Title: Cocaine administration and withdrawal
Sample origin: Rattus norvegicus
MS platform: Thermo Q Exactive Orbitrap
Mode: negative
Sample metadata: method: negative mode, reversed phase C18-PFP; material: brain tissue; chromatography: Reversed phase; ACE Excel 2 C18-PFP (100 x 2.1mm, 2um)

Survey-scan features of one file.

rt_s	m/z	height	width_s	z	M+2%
37	258.1	2.5e5	2	-	-
37	140.0	2.4e5	2	-	-
37	132.1	1.9e5	2	-	-
37	427.0	1.0e5	2	1	-
37	475.8	9.6e4	2	1	-
37	289.1	8.3e4	4	-	-
37	157.0	7.9e4	2	-	-
37	518.9	6.7e4	2	-	-
37	421.0	5.1e4	2	-	-
37	280.1	4.2e4	2	-	-
37	146.0	2.7e6	2	-	-
37	333.1	2.3e6	2	1	3
37	329.0	1.8e5	2	1	-
37	469.9	1.6e5	2	1	-
37	102.0	1.4e5	2	-	-
37	287.0	1.3e5	2	-	-
37	128.0	7.7e4	2	-	-
37	281.1	6.0e4	2	-	-
37	323.1	5.4e4	2	-	-
37	659.0	5.3e4	2	-	-
37	464.0	4.9e4	2	-	-
37	399.1	4.7e4	3	-	-
37	160.1	4.5e4	2	-	-
37	193.1	4.4e4	2	-	-
37	656.9	4.2e4	4	-	-
37	652.9	4.1e4	4	-	-
37	610.0	3.9e4	2	-	-
37	195.0	1.7e6	2	1	-
37	218.1	1.1e5	2	-	-
37	220.1	4.7e4	2	-	-
38	165.0	2.7e5	2	-	-
38	135.0	1.9e5	2	-	-
38	606.1	5.5e4	2	1	-
38	383.0	4.1e4	4	-	-
39	104.0	2.4e5	2	-	-
39	245.0	2.2e5	2	-	-
39	236.1	8.6e4	2	1	-
39	224.0	5.8e4	3	-	-
39	207.9	5.7e4	2	-	-
39	228.9	4.6e4	2	-	-
